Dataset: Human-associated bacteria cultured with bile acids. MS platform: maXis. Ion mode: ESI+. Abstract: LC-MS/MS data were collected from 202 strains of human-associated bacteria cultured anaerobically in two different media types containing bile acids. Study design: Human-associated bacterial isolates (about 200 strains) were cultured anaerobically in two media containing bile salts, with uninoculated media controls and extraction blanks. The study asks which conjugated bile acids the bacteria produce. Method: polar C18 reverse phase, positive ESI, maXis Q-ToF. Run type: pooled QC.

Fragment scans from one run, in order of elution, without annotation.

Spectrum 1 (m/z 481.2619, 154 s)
187.1102 : 70 | 237.9900 : 107 | 239.0347 : 65 | 256.1389 : 62 | 284.9266 : 114 | 305.0912 : 107
307.0112 : 80 | 342.8749 : 83 | 347.9235 : 80 | 356.8414 : 62 | 362.8935 : 67 | 376.9884 : 89
440.3563 : 107 | 481.2560 : 1000

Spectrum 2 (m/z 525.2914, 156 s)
101.0399 : 100 | 102.0566 : 146 | 120.0818 : 90 | 182.9614 : 110 | 213.1012 : 107 | 284.1399 : 88
291.9598 : 100 | 298.9668 : 90 | 334.8572 : 100 | 402.8646 : 85 | 415.3027 : 112 | 418.9531 : 85
434.8643 : 120 | 525.2881 : 1000

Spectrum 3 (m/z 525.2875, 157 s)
101.0695 : 107 | 224.0091 : 113 | 282.8988 : 105 | 284.9166 : 115 | 300.9184 : 100 | 324.8441 : 92
345.0141 : 95 | 349.0026 : 97 | 360.9473 : 115 | 375.8795 : 97 | 428.8931 : 115 | 434.8169 : 95
448.9727 : 102 | 525.2889 : 1000

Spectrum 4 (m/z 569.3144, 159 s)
152.0506 : 83 | 165.0750 : 79 | 178.9506 : 87 | 215.0700 : 87 | 306.7746 : 89 | 328.9451 : 77
362.8516 : 91 | 390.1217 : 110 | 420.3745 : 112 | 452.9931 : 106 | 456.8032 : 81 | 484.5408 : 91
519.9277 : 132 | 569.3134 : 1000

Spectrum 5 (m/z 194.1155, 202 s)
79.0535 : 85 | 98.9401 : 78 | 105.0457 : 78 | 107.0488 : 768 | 120.9776 : 66 | 126.9707 : 79
129.0570 : 64 | 135.0442 : 1000 | 136.0464 : 85 | 136.9531 : 68 | 137.0543 : 81 | 142.9869 : 89
177.0180 : 87 | 194.1181 : 374

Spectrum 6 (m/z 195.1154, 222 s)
77.0395 : 95 | 79.0519 : 57 | 102.9486 : 77 | 107.0480 : 426 | 108.0539 : 154 | 114.9497 : 118
116.0035 : 71 | 118.9546 : 83 | 135.0439 : 1000 | 146.9910 : 77 | 152.8930 : 85 | 167.0555 : 81
174.0503 : 73 | 174.9746 : 93

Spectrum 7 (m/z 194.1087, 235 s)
79.0562 : 41 | 84.9377 : 50 | 107.0483 : 248 | 116.0024 : 53 | 135.0446 : 1000 | 136.0414 : 55
150.0487 : 61 | 176.0678 : 48

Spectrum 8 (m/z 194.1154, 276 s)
79.0527 : 112 | 84.9600 : 233 | 104.9586 : 91 | 107.0486 : 498 | 108.0548 : 119 | 117.0273 : 78
124.0889 : 123 | 130.9353 : 53 | 135.0421 : 1000 | 136.0489 : 61 | 163.1080 : 81 | 170.9416 : 83
194.1186 : 87

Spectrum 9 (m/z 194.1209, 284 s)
77.0374 : 210 | 84.9582 : 121 | 98.0586 : 71 | 100.0237 : 86 | 102.9879 : 56 | 107.0486 : 775
108.0541 : 88 | 135.0440 : 1000 | 137.0443 : 66 | 148.1132 : 91 | 165.1381 : 101 | 178.0734 : 81
189.0405 : 76 | 194.1181 : 331

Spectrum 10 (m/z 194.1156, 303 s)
91.0555 : 56 | 105.0716 : 131 | 107.0495 : 558 | 108.0499 : 67 | 108.9103 : 55 | 115.0054 : 59
117.9348 : 67 | 123.9675 : 84 | 135.0442 : 1000 | 136.0468 : 96 | 155.9984 : 70 | 161.9560 : 73
170.0740 : 110 | 176.9874 : 59

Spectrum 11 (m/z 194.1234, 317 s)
80.0114 : 61 | 107.0494 : 354 | 135.0452 : 1000 | 135.1190 : 58 | 136.0446 : 43

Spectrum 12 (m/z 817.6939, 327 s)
90.9756 : 108 | 184.0749 : 1000 | 219.1086 : 221 | 220.0348 : 120 | 226.9528 : 203 | 264.9797 : 123
336.6573 : 120 | 408.8665 : 140 | 472.8094 : 120 | 483.0105 : 137 | 486.8027 : 118 | 594.9930 : 118
638.2530 : 108 | 642.3387 : 140

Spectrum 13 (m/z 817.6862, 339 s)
184.0723 : 1000 | 186.0744 : 97 | 217.1334 : 85 | 217.9224 : 89 | 218.0391 : 95 | 288.9207 : 113
350.9172 : 91 | 376.9789 : 105 | 414.8682 : 129 | 474.8316 : 85 | 476.9102 : 85 | 503.8144 : 93
642.5250 : 107 | 685.1040 : 105

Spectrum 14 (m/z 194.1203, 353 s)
107.0493 : 1000 | 108.0496 : 95 | 123.1182 : 88 | 135.0435 : 981 | 140.9557 : 84 | 143.0670 : 46
150.9376 : 65 | 152.8973 : 65 | 154.9372 : 41 | 176.0661 : 84 | 194.1199 : 213

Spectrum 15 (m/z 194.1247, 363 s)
98.0572 : 60 | 98.9850 : 126 | 100.0752 : 60 | 105.0678 : 58 | 107.0491 : 769 | 121.0661 : 53
126.9268 : 60 | 135.0438 : 1000 | 135.0681 : 70 | 140.9528 : 61

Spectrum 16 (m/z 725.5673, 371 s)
104.1050 : 95 | 138.0570 : 93 | 146.9831 : 279 | 431.8685 : 80 | 485.0221 : 86 | 530.8049 : 84
536.8428 : 77 | 542.4934 : 1000 | 543.4918 : 577 | 544.5065 : 125 | 666.4805 : 848 | 667.4880 : 98
669.5031 : 107 | 673.0323 : 77

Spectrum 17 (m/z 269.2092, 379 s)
102.1245 : 726 | 103.1267 : 466 | 107.0813 : 521 | 123.0803 : 288 | 137.0989 : 575 | 171.1245 : 630
184.2034 : 493 | 186.2229 : 1000 | 189.1266 : 507 | 228.9888 : 630 | 250.0662 : 644

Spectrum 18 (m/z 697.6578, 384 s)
86.0946 : 86 | 96.0706 : 44 | 98.9833 : 43 | 104.1105 : 66 | 184.0746 : 1000 | 200.9532 : 73
226.9475 : 79 | 229.0570 : 43 | 359.0998 : 49 | 360.3230 : 708 | 361.3296 : 213

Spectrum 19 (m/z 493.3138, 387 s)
83.0589 : 19 | 90.9763 : 20 | 142.0521 : 24 | 184.8884 : 34 | 185.8773 : 22 | 194.0978 : 32
216.9499 : 27 | 228.9530 : 34 | 251.1288 : 20 | 307.1701 : 27 | 441.1075 : 17 | 475.3274 : 27
480.5490 : 25 | 493.3139 : 1000

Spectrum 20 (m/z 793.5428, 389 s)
184.0728 : 618 | 185.0775 : 215 | 359.2526 : 161 | 451.9598 : 120 | 476.7552 : 124 | 542.4854 : 335
605.5430 : 133 | 606.5557 : 237 | 666.4848 : 1000 | 667.4895 : 418 | 725.5567 : 655 | 726.5573 : 596
727.5672 : 279 | 728.5883 : 122

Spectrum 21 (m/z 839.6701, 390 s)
86.0958 : 205 | 90.9735 : 95 | 136.1262 : 90 | 146.9801 : 115 | 184.0738 : 730 | 226.9532 : 262
656.5977 : 522 | 657.5987 : 152 | 658.6111 : 92 | 778.6022 : 161 | 779.6291 : 126 | 780.5861 : 1000
781.5941 : 286 | 839.6587 : 208

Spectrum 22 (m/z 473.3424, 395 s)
128.9534 : 47 | 150.1304 : 39 | 162.9078 : 43 | 166.0453 : 45 | 200.9497 : 123 | 216.9281 : 60
219.2058 : 46 | 252.8731 : 39 | 283.2602 : 43 | 293.1390 : 38 | 356.1545 : 63 | 419.2605 : 40
471.3426 : 141 | 473.3444 : 1000

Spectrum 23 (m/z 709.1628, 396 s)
184.0733 : 1000 | 185.0775 : 283 | 186.0777 : 75 | 707.1699 : 174 | 709.1693 : 85

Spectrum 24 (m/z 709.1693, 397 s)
124.9999 : 41 | 184.0730 : 1000 | 185.0758 : 211 | 186.0771 : 94 | 707.1695 : 160 | 709.1669 : 66

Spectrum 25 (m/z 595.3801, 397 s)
157.0608 : 64 | 184.8851 : 169 | 200.9517 : 107 | 216.9230 : 82 | 226.9574 : 75 | 252.8775 : 120
327.3366 : 64 | 330.1457 : 64 | 411.8181 : 79 | 420.1193 : 64 | 451.2801 : 132 | 506.3792 : 85
540.8119 : 65 | 595.3811 : 1000

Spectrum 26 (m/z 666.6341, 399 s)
158.9653 : 71 | 190.9249 : 52 | 252.2666 : 255 | 253.2741 : 222 | 264.2670 : 1000 | 265.2701 : 199
282.2774 : 81 | 300.0582 : 58 | 359.0243 : 103 | 497.2678 : 54 | 630.6219 : 97 | 631.6192 : 60
663.4689 : 175 | 664.4713 : 91

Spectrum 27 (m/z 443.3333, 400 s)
89.0610 : 25 | 160.9896 : 23 | 168.0519 : 39 | 184.0784 : 43 | 184.8873 : 33 | 306.9890 : 45
316.1623 : 17 | 317.2051 : 27 | 343.0030 : 33 | 343.2141 : 30 | 394.9927 : 28 | 440.2782 : 37
441.3157 : 113 | 443.3339 : 1000

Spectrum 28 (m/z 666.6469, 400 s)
167.0526 : 55 | 200.9516 : 73 | 252.2687 : 287 | 264.2672 : 1000 | 265.2710 : 302 | 266.2758 : 62
282.2722 : 80 | 282.2887 : 75 | 366.3770 : 58 | 630.6155 : 120 | 631.6091 : 56 | 648.6147 : 65
663.4658 : 309 | 664.4674 : 177

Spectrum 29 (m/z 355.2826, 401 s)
81.0688 : 49 | 82.0636 : 63 | 86.0978 : 78 | 87.0988 : 73 | 101.0386 : 55 | 124.9992 : 163
184.0728 : 532 | 185.0815 : 94 | 264.2704 : 205 | 265.2712 : 184 | 266.2671 : 43 | 285.0126 : 66
293.2017 : 46 | 355.2801 : 1000

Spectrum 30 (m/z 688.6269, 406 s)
106.9508 : 48 | 184.0724 : 323 | 196.0518 : 55 | 216.9262 : 65 | 226.8746 : 59 | 226.9528 : 167
239.2415 : 55 | 395.2718 : 82 | 448.7211 : 51 | 551.5045 : 146 | 552.5293 : 83 | 618.2812 : 49
679.9361 : 62 | 688.6236 : 1000

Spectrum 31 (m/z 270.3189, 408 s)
83.0827 : 236 | 86.1049 : 236 | 102.1355 : 190 | 105.0686 : 179 | 151.1136 : 292 | 158.1875 : 133
186.2215 : 1000 | 187.2269 : 226 | 225.0930 : 154 | 254.2502 : 272

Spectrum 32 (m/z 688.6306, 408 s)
85.1009 : 71 | 90.9784 : 126 | 125.0014 : 96 | 184.0740 : 339 | 226.9501 : 103 | 256.2598 : 66
285.0177 : 108 | 297.2507 : 69 | 363.9333 : 74 | 393.2822 : 90 | 551.4921 : 99 | 644.6455 : 69
685.4377 : 250 | 688.6271 : 1000

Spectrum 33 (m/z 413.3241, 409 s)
82.0622 : 108 | 184.0711 : 146 | 264.2687 : 133 | 270.1160 : 166 | 281.1843 : 55 | 329.1499 : 93
333.1801 : 83 | 343.2191 : 98 | 345.2019 : 60 | 354.7920 : 93 | 410.3122 : 103 | 413.3199 : 1000

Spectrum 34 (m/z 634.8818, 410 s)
90.9755 : 199 | 158.9654 : 254 | 184.0775 : 124 | 226.9501 : 1000 | 264.2671 : 476 | 265.2704 : 128
294.8733 : 140 | 362.8450 : 133 | 362.9207 : 124 | 495.2002 : 146 | 528.3568 : 126 | 593.2993 : 133
632.4437 : 156 | 633.1422 : 423

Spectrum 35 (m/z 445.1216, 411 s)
128.9543 : 85 | 174.9489 : 65 | 195.0613 : 60 | 240.9634 : 57 | 262.8681 : 71 | 266.9883 : 60
317.1689 : 68 | 331.1167 : 111 | 377.2469 : 121 | 398.2701 : 65 | 442.3551 : 70 | 443.1771 : 54
443.2396 : 79 | 443.3356 : 1000

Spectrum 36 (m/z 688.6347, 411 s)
80.9504 : 885 | 85.1011 : 743 | 144.9879 : 614 | 158.9619 : 643 | 199.0900 : 771 | 216.9256 : 600
226.8782 : 600 | 226.9453 : 1000 | 274.2820 : 871 | 313.2705 : 714 | 341.2320 : 714 | 379.9538 : 714
502.6615 : 700 | 685.4111 : 614

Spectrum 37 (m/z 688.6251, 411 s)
138.1248 : 208 | 140.9582 : 167 | 184.0736 : 1000 | 184.8892 : 288 | 202.0269 : 163 | 216.9187 : 163
226.9467 : 250 | 252.8809 : 174 | 284.8161 : 177 | 304.9282 : 163 | 360.3178 : 156 | 551.5178 : 177
645.9318 : 288 | 686.9263 : 174

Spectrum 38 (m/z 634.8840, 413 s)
90.9756 : 58 | 158.9635 : 254 | 159.9646 : 55 | 200.9516 : 58 | 226.9505 : 1000 | 264.2689 : 334
265.2715 : 127 | 282.2846 : 109 | 381.1763 : 62 | 395.2669 : 73 | 432.9704 : 58 | 586.1511 : 49
632.3839 : 55 | 633.1850 : 72

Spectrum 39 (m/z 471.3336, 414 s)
132.9646 : 78 | 184.8869 : 99 | 200.9495 : 340 | 207.1037 : 83 | 269.9544 : 106 | 272.1339 : 92
290.9518 : 68 | 309.1365 : 83 | 348.2218 : 80 | 425.3166 : 99 | 433.8320 : 118 | 469.2844 : 73
469.3177 : 94 | 471.3305 : 1000

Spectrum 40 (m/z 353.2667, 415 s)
80.9950 : 58 | 82.0625 : 54 | 86.0989 : 132 | 90.9751 : 83 | 96.0744 : 66 | 103.0146 : 76
123.1169 : 55 | 125.0000 : 107 | 148.9892 : 75 | 184.0727 : 1000 | 251.1341 : 70 | 264.2717 : 597
265.2706 : 66 | 351.1854 : 73

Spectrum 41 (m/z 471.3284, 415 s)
112.9818 : 99 | 132.9870 : 85 | 140.0741 : 101 | 177.0979 : 107 | 185.8864 : 97 | 200.9515 : 315
206.8962 : 69 | 241.1552 : 69 | 268.1264 : 107 | 282.1010 : 71 | 334.1603 : 73 | 365.2166 : 83
425.3181 : 75 | 471.3294 : 1000

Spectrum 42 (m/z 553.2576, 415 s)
124.1107 : 80 | 148.9323 : 78 | 184.8907 : 78 | 207.0374 : 93 | 216.9277 : 138 | 226.9501 : 76
245.1201 : 106 | 418.9908 : 188 | 419.1851 : 214 | 493.2928 : 89 | 550.6281 : 171 | 551.3867 : 84
551.6373 : 153 | 553.2552 : 1000

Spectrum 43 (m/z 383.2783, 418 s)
81.0699 : 92 | 93.0710 : 105 | 124.9977 : 115 | 161.0645 : 140 | 163.1517 : 105 | 184.8959 : 110
205.9255 : 89 | 213.1088 : 138 | 214.0988 : 87 | 255.0858 : 82 | 281.1288 : 99 | 340.3561 : 84
381.2559 : 122 | 383.2754 : 1000

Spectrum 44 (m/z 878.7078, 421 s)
184.0731 : 24 | 200.9533 : 91 | 226.9519 : 21 | 264.9330 : 14 | 286.9890 : 14 | 311.3152 : 22
336.9267 : 36 | 404.9182 : 29 | 472.9032 : 26 | 626.5909 : 31 | 741.5748 : 13 | 750.5813 : 27
809.6439 : 24 | 878.7108 : 1000
